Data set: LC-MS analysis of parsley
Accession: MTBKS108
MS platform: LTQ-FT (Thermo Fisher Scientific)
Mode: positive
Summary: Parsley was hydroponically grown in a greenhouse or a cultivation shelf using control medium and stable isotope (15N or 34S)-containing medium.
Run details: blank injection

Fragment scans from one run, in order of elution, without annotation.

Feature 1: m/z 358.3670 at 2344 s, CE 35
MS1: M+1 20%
[106.1327,40]
[312.2197,48]
[314.3014,61]
[316.9756,25]
[340.4215,999]
[341.4147,127]

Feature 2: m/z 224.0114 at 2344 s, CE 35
[149.1319,40]
[152.0917,78]
[153.1299,131]
[164.9413,22]
[167.1989,54]
[177.9971,29]
[179.2258,31]
[182.8946,999]
[195.1257,42]
[196.2482,34]
[205.1506,101]
[206.0286,86]
[207.0909,235]
[208.1637,35]
[210.0278,47]

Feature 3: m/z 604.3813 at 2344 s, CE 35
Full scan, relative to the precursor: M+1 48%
[177.1554,57]
[191.1263,23]
[207.1228,672]
[263.1682,457]
[305.3671,41]
[336.9556,27]
[475.1002,999]
[480.6710,32]
[492.5353,30]
[519.0583,34]
[530.9076,169]
[548.9770,40]
[558.9514,67]
[561.0930,21]
[562.9809,67]
[572.3672,160]
[577.5993,27]
[584.9636,96]
[585.8015,346]
[586.8245,98]
[587.8541,45]
[591.8943,26]
[594.7767,25]
[595.5140,76]
[596.1487,64]

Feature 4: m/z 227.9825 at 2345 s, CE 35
[186.9400,999]
[210.0981,45]

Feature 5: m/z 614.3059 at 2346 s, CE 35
[280.0724,67]
[416.1508,116]
[432.0958,52]
[440.0804,133]
[448.4608,32]
[477.9808,190]
[485.3434,91]
[512.2110,180]
[531.9034,63]
[542.5476,55]
[555.1958,137]
[568.2574,548]
[573.1488,163]
[577.8813,393]
[579.1036,90]
[584.2465,155]
[585.4395,85]
[596.2845,999]
[597.1192,203]
[601.5093,359]

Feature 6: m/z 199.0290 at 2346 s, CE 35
[67.0054,31]
[69.0778,77]
[71.0409,23]
[72.0169,55]
[79.0276,52]
[81.0231,112]
[82.9723,210]
[84.1076,21]
[86.0609,57]
[93.0461,133]
[95.0485,125]
[97.0181,195]
[99.8943,109]
[106.9798,130]
[111.0660,109]
[114.1250,89]
[120.9649,123]
[124.0185,36]
[125.0375,63]
[128.0433,58]
[135.0782,30]
[139.1634,28]
[157.8996,999]
[163.0867,44]
[170.9295,22]
[181.0435,59]

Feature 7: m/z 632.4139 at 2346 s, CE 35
[207.2259,304]
[262.2110,125]
[263.1575,562]
[294.8853,92]
[336.2672,97]
[400.0071,167]
[474.7869,234]
[500.3043,77]
[511.5491,88]
[525.1838,188]
[526.4776,359]
[547.1989,246]
[565.3017,101]
[573.5585,360]
[582.8784,121]
[585.9200,421]
[586.5894,189]
[589.8394,96]
[590.8795,200]
[593.8743,146]
[596.1183,233]
[601.9084,392]
[612.7715,204]
[613.8484,531]
[614.8692,999]
[615.6900,187]
[622.9922,183]
[626.7938,112]

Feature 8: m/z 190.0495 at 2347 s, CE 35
[130.0431,27]
[134.0658,26]
[149.0323,999]
[151.0883,51]
[162.1409,74]
[171.9613,224]

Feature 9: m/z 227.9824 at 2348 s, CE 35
[186.9642,999]
[209.2087,24]
[210.2225,40]

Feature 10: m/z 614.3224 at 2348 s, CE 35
[190.9626,60]
[193.1893,102]
[297.2435,104]
[305.2343,106]
[306.7095,645]
[330.0383,168]
[357.0283,49]
[399.3198,162]
[463.3338,90]
[484.4688,54]
[488.4885,85]
[490.9320,57]
[513.6651,115]
[520.3901,81]
[539.9138,68]
[542.2645,63]
[555.1656,68]
[560.1393,51]
[567.7962,272]
[568.5980,177]
[577.7504,256]
[585.6307,75]
[586.8289,108]
[591.4829,208]
[595.2197,184]
[596.3229,999]
[597.3732,216]

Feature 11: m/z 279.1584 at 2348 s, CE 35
[148.9990,308]
[166.9567,139]
[204.8138,999]
[237.1753,26]
[238.0046,66]
[261.0573,166]

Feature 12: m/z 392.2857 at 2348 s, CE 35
[120.9146,33]
[140.9868,86]
[148.9773,999]
[150.0487,388]
[167.0760,257]
[167.8669,304]
[170.9590,48]
[232.9270,44]
[265.0977,37]
[279.2200,75]
[279.9842,245]
[296.9542,64]
[303.2072,137]
[306.1359,31]
[311.0894,73]
[323.1336,49]
[332.0065,63]
[346.1745,96]
[347.1948,146]
[347.9512,68]
[350.9326,248]
[356.2829,91]
[360.9367,42]
[362.1043,158]
[365.3544,95]
[368.7130,80]
[373.8642,220]
[374.9760,181]

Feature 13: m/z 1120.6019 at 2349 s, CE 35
[522.1189,798]
[653.9910,372]
[766.4069,61]
[990.2251,999]
[1006.0787,503]
[1023.4929,502]
[1075.8713,527]
[1076.5657,257]
[1083.8109,122]
[1084.5073,241]

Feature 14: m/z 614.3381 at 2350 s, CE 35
[178.9709,147]
[267.1172,92]
[284.9058,47]
[367.3978,128]
[374.2396,66]
[424.3795,27]
[466.4664,117]
[475.4947,47]
[486.8738,93]
[520.0462,74]
[521.5305,163]
[529.9794,30]
[543.8799,63]
[545.6191,49]
[552.6586,68]
[557.2287,182]
[567.8797,657]
[571.4587,63]
[579.0359,30]
[583.7018,66]
[593.4475,66]
[594.8851,79]
[596.1380,999]
[597.3759,171]
[598.2545,30]
[604.1799,110]
[605.9207,91]
[611.0172,36]

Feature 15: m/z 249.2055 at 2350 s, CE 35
[100.9591,49]
[114.9173,293]
[116.9955,178]
[133.0302,33]
[173.1213,999]
[175.1636,73]
[189.1292,23]
[191.0488,38]
[193.1913,46]
[202.9650,25]
[207.8028,108]
[221.1448,20]
[231.1670,167]

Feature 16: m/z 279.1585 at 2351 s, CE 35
[149.0412,256]
[167.0036,96]
[204.8704,999]
[237.9863,37]
[261.0133,95]

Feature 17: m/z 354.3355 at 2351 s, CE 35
[151.9455,34]
[171.9659,46]
[188.1669,36]
[210.7890,35]
[254.2596,48]
[262.2206,37]
[264.1984,61]
[267.2205,39]
[270.9205,60]
[272.8954,27]
[275.1036,28]
[277.7809,51]
[280.0828,48]
[290.8397,37]
[295.2186,38]
[298.3477,37]
[308.2829,116]
[310.9142,104]
[311.8309,99]
[312.9718,319]
[313.8787,126]
[318.3825,46]
[327.1098,145]
[336.3788,999]
[337.2902,261]
[338.3819,58]
[340.1415,80]
[344.8596,76]

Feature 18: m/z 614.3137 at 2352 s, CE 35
[265.1817,91]
[265.9647,118]
[321.7825,118]
[323.9758,182]
[349.1736,99]
[353.7123,107]
[413.6876,738]
[419.8058,223]
[438.1282,160]
[445.0905,181]
[465.8975,150]
[466.8259,101]
[468.4958,290]
[484.0389,234]
[489.8087,558]
[498.8353,314]
[504.5656,141]
[518.8391,432]
[521.0436,165]
[547.2459,162]
[551.1419,385]
[571.5697,466]
[577.8292,999]
[579.0139,372]
[580.3733,552]
[596.0632,374]
[597.4250,467]
[599.1545,544]

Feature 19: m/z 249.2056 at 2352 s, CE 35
[100.9177,85]
[115.0287,233]
[116.8416,163]
[132.9229,24]
[173.1436,999]
[175.0251,121]
[191.0370,45]
[193.1732,57]
[202.9604,51]
[207.2114,48]
[208.0287,51]
[221.1998,65]
[231.1004,190]

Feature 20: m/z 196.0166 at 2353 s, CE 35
[89.0705,35]
[95.0124,20]
[122.0487,31]
[133.1299,24]
[135.1345,28]
[136.8846,21]
[138.0309,999]
[139.0467,139]
[151.0763,46]
[151.9455,72]
[153.0851,30]
[155.0061,927]
[163.0425,20]
[177.2267,82]
[178.1810,104]
[179.1734,59]
[180.1139,21]

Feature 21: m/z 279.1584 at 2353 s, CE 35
[149.0692,290]
[167.0675,110]
[201.1842,32]
[204.9978,999]
[233.1548,21]
[237.7912,54]
[261.2446,126]

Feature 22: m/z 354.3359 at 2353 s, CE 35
[266.9973,20]
[313.1064,38]
[326.4006,999]
[336.3059,76]

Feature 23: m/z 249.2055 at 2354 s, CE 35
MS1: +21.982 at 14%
[101.0538,48]
[114.9822,279]
[116.9548,117]
[132.9772,23]
[173.0273,999]
[174.9985,64]
[191.1645,46]
[193.1889,53]
[203.0957,23]
[207.1260,21]
[207.9082,46]
[221.0094,25]
[231.1582,148]
[243.1640,21]

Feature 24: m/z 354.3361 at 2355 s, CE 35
[107.0084,28]
[143.0774,65]
[149.1185,34]
[220.2633,47]
[223.8699,71]
[242.2050,36]
[244.9852,40]
[258.2615,121]
[263.1204,24]
[266.8657,187]
[268.7374,37]
[272.7040,74]
[293.0365,65]
[294.2513,43]
[295.7128,42]
[309.1322,117]
[311.1879,70]
[312.9112,438]
[317.3310,209]
[319.2936,39]
[320.9252,25]
[327.2243,26]
[331.9097,116]
[336.3723,999]
[337.1327,167]
[337.8094,73]
[339.0665,142]
[339.6740,118]

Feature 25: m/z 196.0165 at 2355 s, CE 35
[112.1426,21]
[113.0415,24]
[123.9332,30]
[133.0899,22]
[137.9867,999]
[139.0262,158]
[152.0561,49]
[153.0858,23]
[154.9386,674]
[172.8275,21]
[177.0764,41]
[177.9690,47]
[179.0462,20]

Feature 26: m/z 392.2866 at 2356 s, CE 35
[149.0240,999]
[150.1506,314]
[166.9464,173]
[168.0729,52]
[243.9238,22]
[248.0709,35]
[251.0315,51]
[256.9992,24]
[259.1804,34]
[261.7097,60]
[278.0493,58]
[279.1235,77]
[280.0540,225]
[305.1428,40]
[311.0669,135]
[328.1164,33]
[328.7835,41]
[329.8110,32]
[331.4100,42]
[349.0447,60]
[351.2103,42]
[357.1152,89]
[363.2920,30]
[373.3633,31]
[374.4308,107]
[375.3149,201]

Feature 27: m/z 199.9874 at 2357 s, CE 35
[158.8533,999]

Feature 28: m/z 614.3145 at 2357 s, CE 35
[221.1618,157]
[314.6608,297]
[344.1972,82]
[359.4225,55]
[463.2281,111]
[481.7224,161]
[485.0122,112]
[501.8918,84]
[515.8591,369]
[518.1946,32]
[520.4067,78]
[527.7904,95]
[544.7725,95]
[558.8436,64]
[568.2446,32]
[572.8468,396]
[577.7012,284]
[580.7234,55]
[586.5634,104]
[595.8239,463]
[596.7164,999]
[597.4393,380]

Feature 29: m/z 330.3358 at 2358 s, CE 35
[101.9924,577]
[105.9675,631]
[154.1399,98]
[162.0456,138]
[174.9308,147]
[196.9306,55]
[203.9139,62]
[232.0975,86]
[238.2979,47]
[241.0804,90]
[244.0511,95]
[254.0936,71]
[258.7844,112]
[267.1194,213]
[273.1188,70]
[274.2068,127]
[278.9369,47]
[283.0636,70]
[283.7231,51]
[287.9972,98]
[288.8600,568]
[294.2879,312]
[300.2249,49]
[306.9641,310]
[309.8008,149]
[311.7015,999]
[318.1854,86]
[321.9107,115]

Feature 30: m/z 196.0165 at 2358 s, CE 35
[110.1417,63]
[124.0361,23]
[133.0898,27]
[138.0270,999]
[139.0092,149]
[151.0043,62]
[151.9827,96]
[153.0824,24]
[154.9200,730]
[165.1671,25]
[177.2132,81]
[178.0910,62]
[179.0829,32]

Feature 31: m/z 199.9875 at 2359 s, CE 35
[158.8475,999]

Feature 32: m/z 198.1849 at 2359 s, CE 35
[67.0439,158]
[69.0133,488]
[70.9781,130]
[72.0434,130]
[79.0098,179]
[80.9713,519]
[83.0960,852]
[85.0397,93]
[86.0560,200]
[93.0294,408]
[95.0962,554]
[96.8947,999]
[100.0988,329]
[104.9826,162]
[105.9757,194]
[107.0653,481]
[108.9609,104]
[111.0737,507]
[114.0733,254]
[121.1573,333]
[124.0531,77]
[125.0458,289]
[128.1497,279]
[135.0887,155]
[139.1099,102]
[157.0332,750]
[163.0946,195]
[179.9907,350]

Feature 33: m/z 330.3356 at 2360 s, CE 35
[102.0863,29]
[106.0113,42]
[286.3309,45]
[287.2074,26]
[289.0637,36]
[312.3820,999]
[313.2476,54]
[321.3960,28]

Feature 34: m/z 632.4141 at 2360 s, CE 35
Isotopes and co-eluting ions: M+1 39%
[206.7667,70]
[263.2552,465]
[290.9752,95]
[475.0573,270]
[528.8139,46]
[529.5345,102]
[532.6396,170]
[534.7343,115]
[546.6808,251]
[550.3400,242]
[559.0673,134]
[567.7819,332]
[577.0776,178]
[586.4050,264]
[587.0351,126]
[591.3047,82]
[592.3713,214]
[593.9169,419]
[596.7972,170]
[601.0381,424]
[607.5541,459]
[608.4730,163]
[612.2803,108]
[613.4763,520]
[614.3563,411]
[617.7104,999]

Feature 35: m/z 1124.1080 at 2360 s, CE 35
[566.2350,462]
[759.2029,302]
[780.1619,331]
[878.7744,208]
[890.1652,999]
[891.9467,305]
[971.3024,565]
[972.3221,884]
[991.3392,208]
[992.2517,516]
[1050.5488,316]
[1088.4528,262]

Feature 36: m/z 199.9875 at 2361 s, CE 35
[158.8600,999]

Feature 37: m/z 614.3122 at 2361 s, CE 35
[301.2982,380]
[324.2247,222]
[364.0880,494]
[399.4479,236]
[404.1565,187]
[411.0561,81]
[413.3246,153]
[463.3702,252]
[464.2203,161]
[467.0992,87]
[485.2615,108]
[497.1516,120]
[501.2931,103]
[510.0355,408]
[521.5461,124]
[535.5301,369]
[550.1044,235]
[553.4260,76]
[568.1417,417]
[568.8455,298]
[572.6556,77]
[577.0294,274]
[578.5194,97]
[592.7879,433]
[596.3261,999]
[597.3175,956]
[604.7862,71]
[605.6140,459]

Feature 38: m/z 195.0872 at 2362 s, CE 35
[89.0585,85]
[110.0276,24]
[124.0915,27]
[133.0444,48]
[137.9906,999]
[149.1220,21]
[151.0475,84]
[154.0095,58]
[167.0412,32]
[177.1141,116]

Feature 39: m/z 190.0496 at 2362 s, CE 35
[144.9878,25]
[147.0106,21]
[148.9919,999]
[172.0444,296]

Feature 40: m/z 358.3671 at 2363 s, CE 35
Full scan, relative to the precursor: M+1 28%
[106.1326,28]
[340.4010,999]
[341.4232,131]

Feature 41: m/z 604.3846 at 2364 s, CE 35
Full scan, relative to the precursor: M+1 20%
[177.1910,110]
[207.1819,419]
[231.2844,42]
[263.2292,385]
[474.9169,999]
[508.0405,34]
[524.4059,22]
[531.0090,350]
[531.6315,72]
[544.5258,33]
[545.2485,52]
[558.1627,49]
[560.1104,54]
[561.0413,26]
[565.8137,36]
[567.7315,22]
[568.4672,167]
[574.2744,21]
[580.6797,60]
[582.1226,38]
[586.0505,429]
[586.9505,209]
[602.8192,86]

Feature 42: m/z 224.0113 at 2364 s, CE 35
[146.9216,24]
[152.0677,169]
[153.0036,190]
[178.0399,29]
[179.9908,28]
[181.8228,29]
[182.9477,999]
[196.0345,20]
[200.8883,84]
[205.1561,115]
[207.2195,163]
[208.1127,66]
[209.7927,47]
[211.8355,43]

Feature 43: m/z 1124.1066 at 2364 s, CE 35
[322.0112,388]
[751.6967,430]
[780.4375,89]
[880.2111,211]
[983.7939,550]
[990.3096,846]
[991.1913,999]
[993.1313,290]
[1088.0754,298]
[1105.9662,509]
[1117.3330,500]

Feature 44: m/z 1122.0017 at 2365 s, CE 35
[553.1927,22]
[566.1294,48]
[678.1274,24]
[738.0582,24]
[765.9473,89]
[778.1765,60]
[779.1070,24]
[790.1749,77]
[878.2251,443]
[890.1586,310]
[891.2065,64]
[971.1227,31]
[990.1459,999]
[991.1885,215]
[1075.9551,25]
[1104.5024,42]

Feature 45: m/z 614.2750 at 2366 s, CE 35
[265.2368,105]
[281.1871,164]
[349.3284,110]
[359.1276,441]
[427.3085,35]
[452.9252,93]
[470.7299,318]
[475.2996,109]
[508.3400,188]
[509.6545,518]
[524.2845,88]
[525.3360,53]
[539.0334,240]
[553.4481,110]
[560.1328,31]
[567.8252,322]
[569.8719,211]
[573.0775,97]
[575.0400,153]
[585.7654,395]
[595.8548,999]
[596.6107,533]
[598.8167,106]
[602.9588,153]
[604.8780,206]

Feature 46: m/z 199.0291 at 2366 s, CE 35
[66.9590,23]
[68.9892,73]
[70.9284,31]
[71.9917,37]
[79.0204,50]
[81.0001,103]
[83.0629,228]
[86.0710,36]
[92.9841,105]
[94.9870,100]
[96.0669,34]
[97.0807,206]
[100.0654,59]
[107.0888,142]
[108.1268,22]
[109.0690,30]
[110.0629,26]
[111.0474,128]
[114.0220,74]
[121.1115,118]
[125.0859,56]
[128.0528,62]
[135.1552,50]
[157.9180,999]
[163.1492,34]
[171.1611,23]
[180.1279,48]
[181.0616,107]

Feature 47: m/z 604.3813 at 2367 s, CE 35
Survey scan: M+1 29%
[177.1864,166]
[207.1622,752]
[227.1976,53]
[243.1835,61]
[263.1804,611]
[448.3256,35]
[460.1067,121]
[473.7335,57]
[474.9952,999]
[512.8654,138]
[513.9620,94]
[519.3721,175]
[530.1743,28]
[531.0543,300]
[533.9335,34]
[540.0400,123]
[545.0009,53]
[549.0934,48]
[558.1708,29]
[560.5742,166]
[562.5094,73]
[571.6367,80]
[581.7657,46]
[585.1451,41]
[585.9026,42]
[586.8339,166]
[587.4919,122]
[594.6078,64]

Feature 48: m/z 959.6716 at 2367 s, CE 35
[888.4371,999]
[899.5928,506]
[959.6609,744]

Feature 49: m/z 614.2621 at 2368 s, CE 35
[204.9894,49]
[271.2630,126]
[291.2979,69]
[300.2611,211]
[338.1862,54]
[355.2168,91]
[367.1333,211]
[373.7845,211]
[379.1014,402]
[401.0983,57]
[415.2621,38]
[452.3648,61]
[459.9769,35]
[477.5652,177]
[485.8604,211]
[496.3642,155]
[497.0620,28]
[509.8361,115]
[534.2440,55]
[538.4575,31]
[541.8969,81]
[564.6266,406]
[567.6697,227]
[573.1160,151]
[578.1232,362]
[595.6301,999]
[596.4999,632]
[597.1530,121]

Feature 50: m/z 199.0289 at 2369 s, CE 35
[66.9978,51]
[68.9349,80]
[71.1041,24]
[72.0230,31]
[79.0234,70]
[80.9885,76]
[83.0662,156]
[86.0132,45]
[93.0232,61]
[95.0767,101]
[96.0213,20]
[96.9909,144]
[100.0580,59]
[107.0026,97]
[108.0174,23]
[109.0744,47]
[111.0326,131]
[114.0316,66]
[121.0760,102]
[124.1586,28]
[125.0731,47]
[128.0041,49]
[135.0925,30]
[156.1920,21]
[158.0212,999]
[163.1560,35]
[180.0901,25]
[181.1589,76]

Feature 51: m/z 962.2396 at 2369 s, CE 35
[820.2657,185]
[834.7007,226]
[859.0837,134]
[889.7161,164]
[904.3198,886]
[925.0843,135]
[926.3754,124]
[937.3118,635]
[943.8871,999]
[944.6026,185]
